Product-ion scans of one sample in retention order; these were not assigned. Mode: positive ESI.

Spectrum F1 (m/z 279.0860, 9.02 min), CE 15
201.041[100]
279.086[87]
188.143[22]
208.247[12]
173.047[11]
171.032[9]
136.922[9]
202.046[8]
232.880[7]
231.821[7]
252.965[6]
129.064[6]
78.041[5]
200.084[5]
270.006[5]
256.980[5]
179.083[5]
263.885[5]
269.339[4]

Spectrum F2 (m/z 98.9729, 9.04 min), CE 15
52.977[100]
50.954[76]
93.969[69]
55.996[62]
89.887[62]
84.977[57]
55.041[56]
52.937[52]
93.938[44]
94.004[42]
51.020[41]
63.906[40]
59.921[37]
77.897[36]
72.948[35]
74.997[35]
79.918[34]
70.022[33]
70.989[33]
95.011[31]
60.086[31]
66.002[27]
91.012[27]
78.895[26]
68.961[22]
80.990[22]
68.077[21]
76.091[18]
93.079[18]
66.005[18]
52.002[16]
85.901[15]
77.917[14]
61.969[14]
85.927[14]
93.865[14]

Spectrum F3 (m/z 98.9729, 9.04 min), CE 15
95.474[100]
94.181[73]
70.960[66]
58.435[55]
88.948[41]
58.375[37]
75.782[34]
84.977[32]
76.844[27]

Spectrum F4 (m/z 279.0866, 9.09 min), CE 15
201.042[100]
279.085[75]
202.048[24]
128.059[20]
148.084[20]
133.075[13]
173.047[12]
164.954[11]
197.091[11]
274.834[11]
122.994[10]
79.885[9]
126.153[9]
147.032[9]
159.062[8]
221.809[8]
179.080[8]
266.902[7]
116.912[7]
130.061[7]
145.014[7]
206.115[7]
110.963[6]
176.888[6]
194.077[6]
148.111[6]
67.026[6]
171.032[5]
141.985[5]
136.107[5]
77.036[4]
137.074[4]
138.835[4]
183.033[4]
188.876[4]

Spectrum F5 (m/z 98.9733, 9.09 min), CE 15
69.114[100]
91.403[86]

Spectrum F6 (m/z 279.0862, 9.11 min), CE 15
201.043[100]
202.046[30]
57.006[29]
67.935[29]
230.182[28]
125.077[24]
279.083[23]
135.979[21]
157.800[20]
144.951[20]
212.167[19]
103.130[19]
173.047[19]
234.790[18]
143.848[18]
51.010[18]
208.881[17]
180.833[17]
79.115[16]
244.209[16]
260.016[16]
74.107[16]
165.023[16]
59.901[15]
97.882[15]
226.833[15]
138.125[14]
92.940[14]
119.849[13]
59.039[13]
66.971[12]
50.043[12]
261.195[12]
76.082[12]
83.870[12]
50.933[12]

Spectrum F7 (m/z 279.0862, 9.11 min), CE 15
201.041[100]
279.084[52]
233.267[20]
145.124[11]
216.934[11]
128.060[7]
171.031[6]
173.048[6]
202.044[6]
275.928[6]
153.061[6]
147.037[5]
152.057[4]
230.036[4]
235.269[4]
242.152[4]

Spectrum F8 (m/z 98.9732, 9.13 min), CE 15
51.510[100]
70.268[77]

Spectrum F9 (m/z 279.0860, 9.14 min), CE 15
201.042[100]
59.086[91]
279.086[69]
183.982[65]
85.982[63]
275.804[53]
69.960[49]
274.002[44]
265.733[42]
139.987[42]
215.895[41]
133.140[39]
242.949[39]
72.878[37]
84.029[37]
63.977[36]
52.077[35]
160.105[35]
209.846[35]
154.084[33]
125.127[32]
212.941[32]
127.012[31]
250.217[30]
222.768[30]
162.127[29]
74.902[29]
207.204[28]
239.814[28]
235.041[28]
67.883[27]
55.979[27]
112.021[26]
94.922[26]
197.805[25]
206.172[25]

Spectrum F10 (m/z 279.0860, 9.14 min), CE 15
201.041[100]
279.087[55]
176.927[47]
186.039[41]
159.184[20]
202.045[20]
261.792[16]
202.041[13]
152.059[10]
173.044[9]
250.722[9]
270.188[9]
183.033[8]
138.882[7]
104.046[7]
182.049[6]
171.786[6]
268.773[5]
223.028[5]
217.032[5]
95.003[5]
196.074[5]
121.063[4]
181.871[4]
231.871[4]
257.903[4]

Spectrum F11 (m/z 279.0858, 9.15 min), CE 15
83.977[100]
260.203[63]
201.045[60]
279.086[54]
99.961[50]
201.038[42]
73.902[39]
71.899[37]
127.068[36]
57.975[33]
97.904[32]
235.945[28]
219.747[27]
134.846[24]
180.909[24]
165.895[23]
208.140[22]
123.087[21]
179.969[21]
80.087[20]
141.133[20]
65.950[20]
136.123[20]
86.972[20]
171.839[19]
222.917[19]
84.986[19]
112.088[19]
107.132[18]
233.235[18]
99.887[18]
198.074[17]
203.257[16]
83.069[16]
273.982[16]
240.263[15]

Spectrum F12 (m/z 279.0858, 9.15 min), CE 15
201.041[100]
279.089[82]
222.173[14]
263.291[12]
185.804[11]
178.058[9]
212.169[9]
213.864[8]
245.169[7]
208.872[6]
171.035[6]
173.104[6]
264.184[6]
161.892[6]
183.035[5]
202.046[5]
51.961[5]
122.880[5]
262.061[5]
75.928[4]
77.037[4]
210.835[4]

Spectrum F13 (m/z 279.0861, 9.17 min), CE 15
201.042[100]
78.987[28]
279.087[25]
183.172[21]
171.032[19]
194.974[14]
276.994[11]
257.205[10]
279.082[10]
254.018[9]
133.015[8]
145.911[7]
152.180[6]
179.160[6]
202.041[6]
206.064[5]
257.168[5]
236.046[5]
183.005[4]
202.046[4]
51.065[4]
93.034[4]
240.859[4]

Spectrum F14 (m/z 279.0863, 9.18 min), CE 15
201.042[100]
279.088[75]
50.918[64]
207.882[57]
83.966[56]
112.846[52]
236.189[39]
124.830[36]
122.914[35]
77.033[33]
233.235[30]
174.895[29]
212.878[28]
175.873[25]
179.192[25]
64.918[24]
75.084[24]
57.011[24]
190.220[24]
108.084[24]
142.132[24]
77.924[23]
202.045[23]
210.804[22]
113.873[22]
168.021[21]
249.233[21]
144.058[21]
109.118[20]
204.018[20]
248.920[20]
132.863[19]
158.112[19]
201.036[19]
72.036[19]
203.032[19]

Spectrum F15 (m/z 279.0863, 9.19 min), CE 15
201.042[100]
279.085[93]
202.047[34]
111.942[22]
170.936[18]
206.138[17]
219.056[16]
188.971[15]
183.033[13]
206.246[12]
141.029[11]
274.891[11]
154.075[11]
108.141[11]
267.965[10]
160.963[9]
112.946[9]
152.909[8]
51.055[8]
149.127[7]
229.033[7]
171.029[7]
107.001[7]
224.175[7]
249.762[6]
153.065[6]
215.751[5]
248.920[5]
276.758[5]
128.060[5]
123.057[5]
234.759[5]
95.002[4]
119.004[4]
205.051[4]

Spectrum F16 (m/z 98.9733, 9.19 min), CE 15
85.997[100]
56.951[52]
93.087[49]
82.067[49]
77.920[47]
51.924[45]
76.939[41]
76.920[40]
58.990[37]
74.972[34]
91.080[32]
77.017[30]
67.979[29]
97.056[26]
52.049[25]
84.101[23]
68.894[21]
75.087[19]
65.067[19]
69.953[17]
90.123[16]
69.021[16]
73.905[15]
90.976[15]
83.969[14]
91.915[14]
52.921[14]
86.897[14]
75.961[14]
57.060[13]
84.865[12]
86.919[12]
55.045[12]
96.985[12]
81.904[11]
85.890[10]

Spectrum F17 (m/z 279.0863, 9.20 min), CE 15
201.042[100]
279.084[39]
202.044[31]
268.929[25]
175.093[19]
219.056[13]
148.037[13]
272.954[12]
249.231[12]
131.834[12]
173.045[7]
177.874[6]
105.030[6]
273.081[6]
142.071[5]
267.738[5]
54.010[5]
174.892[5]
171.032[5]
237.734[5]
251.142[5]
234.143[4]
184.038[4]

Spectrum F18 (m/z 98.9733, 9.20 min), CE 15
92.693[100]
64.251[49]
82.628[44]
92.944[37]
61.161[35]
93.913[35]

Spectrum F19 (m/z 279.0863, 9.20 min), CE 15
201.042[100]
279.087[62]
201.047[22]
173.047[17]
171.035[13]
58.013[13]
154.074[12]
203.047[11]
174.050[10]
170.024[8]
165.065[6]
202.046[6]
157.070[5]
120.076[5]
131.065[5]
202.215[5]
141.007[5]
183.034[5]
147.033[4]
65.036[4]
171.099[4]

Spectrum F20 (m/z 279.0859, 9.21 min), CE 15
201.042[100]
279.085[69]
172.912[20]
154.075[17]
173.050[16]
202.046[15]
139.073[13]
233.008[13]
204.062[12]
60.915[7]
217.988[7]
123.002[6]
184.035[6]
128.057[6]
174.035[6]
77.023[5]
147.170[5]
215.141[5]
272.144[5]
130.075[5]
263.206[4]

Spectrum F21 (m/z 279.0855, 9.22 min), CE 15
279.086[100]
115.975[96]
201.043[72]
53.009[63]
276.216[56]
55.919[50]
60.037[40]
202.044[38]
69.878[37]
173.071[34]
131.978[34]
206.169[33]
223.915[33]
231.054[33]
61.033[31]
248.785[31]
257.797[31]
119.916[30]
269.087[30]
265.156[28]
186.800[26]
262.266[26]
183.978[26]
121.075[25]
113.865[25]
74.103[25]
252.211[24]
257.281[23]
124.132[23]
229.933[23]
78.080[23]
245.085[22]
273.989[22]
97.870[21]
62.912[21]
98.055[21]

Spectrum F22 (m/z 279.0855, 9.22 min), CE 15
201.042[100]
279.086[79]
201.035[41]
201.047[22]
103.067[18]
202.046[17]
217.182[15]
58.914[15]
183.030[14]
171.036[14]
217.133[13]
234.177[11]
195.059[10]
214.895[9]
236.812[8]
247.740[8]
225.773[8]
106.942[7]
126.981[6]
168.160[6]
51.003[5]
95.002[5]
170.094[5]
170.022[5]
185.080[5]

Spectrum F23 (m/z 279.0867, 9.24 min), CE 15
201.041[100]
279.088[56]
173.051[21]
183.033[18]
202.046[15]
268.896[15]
190.109[12]
201.887[11]
125.015[10]
189.978[10]
232.954[9]
77.035[9]
141.040[8]
231.167[8]
227.928[7]
171.034[7]
174.050[7]
129.842[6]
277.081[6]
81.899[6]
171.095[6]
137.088[5]
268.977[5]
133.075[5]
109.018[4]
121.072[4]

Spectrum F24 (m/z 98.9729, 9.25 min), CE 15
61.934[100]
67.957[97]
83.913[86]
79.000[63]
66.071[60]
88.032[59]
82.070[52]
81.949[52]
83.956[50]
89.911[38]
60.891[38]
70.882[37]
60.042[36]
58.023[35]
84.017[35]
79.922[33]
79.907[32]
84.967[31]
86.017[27]
53.963[26]
74.912[25]
94.110[25]
95.008[25]
95.999[25]
57.010[24]
50.994[19]
83.021[19]
67.926[17]
82.108[17]
94.966[15]
51.048[13]
66.905[12]
84.012[12]
89.083[12]
64.020[11]
73.050[10]

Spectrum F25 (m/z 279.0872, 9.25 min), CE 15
201.042[100]
279.083[75]
264.115[27]
202.044[19]
173.048[11]
153.066[9]
141.067[8]
272.999[8]
169.157[7]
276.132[7]
133.020[7]
225.885[7]
113.908[6]
77.037[6]
203.050[6]
78.956[6]
241.882[5]
105.065[5]
174.049[5]
237.727[5]
178.112[5]
129.064[5]
233.276[4]
115.051[4]
276.237[4]

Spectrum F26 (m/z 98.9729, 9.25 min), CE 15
85.835[100]
87.988[79]
51.431[71]
90.413[68]

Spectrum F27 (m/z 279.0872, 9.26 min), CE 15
201.042[100]
279.087[63]
171.030[13]
183.033[13]
163.078[13]
129.066[9]
128.058[8]
142.913[7]
202.048[7]
206.993[7]
122.997[6]
111.025[6]
152.056[5]
88.876[4]
173.070[4]

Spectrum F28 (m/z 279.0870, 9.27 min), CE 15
279.088[100]
201.042[96]
202.044[27]
173.046[20]
261.049[16]
268.061[16]
171.034[16]
166.806[11]
171.029[10]
84.042[10]
242.292[10]
263.212[10]
239.096[10]
110.858[7]
203.051[7]
265.997[7]
153.054[7]
152.916[7]
122.999[7]
158.103[7]
201.211[7]
183.816[7]
95.004[6]
185.013[6]
137.106[6]
138.172[6]
237.833[6]
127.098[5]
84.082[5]
184.032[5]
175.119[4]
207.060[4]
150.834[4]
183.034[4]
170.022[4]

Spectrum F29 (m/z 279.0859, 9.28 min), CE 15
279.087[100]
201.041[94]
162.910[68]
73.918[65]
263.982[60]
202.042[55]
60.982[52]
162.899[42]
216.779[41]
273.331[38]
235.288[36]
83.043[36]
52.983[31]
201.240[29]
84.937[29]
197.152[28]
129.872[27]
86.072[27]
87.956[26]
98.963[26]
133.017[25]
174.202[25]
172.951[25]
147.865[24]
212.120[23]
125.018[23]
186.789[23]
197.860[22]
216.983[22]
272.107[22]
50.076[21]
95.114[21]
157.810[20]
76.106[19]
79.032[19]
60.037[19]

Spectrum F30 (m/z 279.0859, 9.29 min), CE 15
201.041[100]
279.084[41]
230.286[13]
128.845[13]
173.045[11]
202.045[10]
53.052[10]
189.239[10]
183.035[9]
171.031[8]
243.016[8]
106.146[7]
261.838[6]
237.111[5]
259.140[5]
260.032[5]
135.086[5]
261.241[4]
106.999[4]

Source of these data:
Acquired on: Waters SYNAPT G2-S
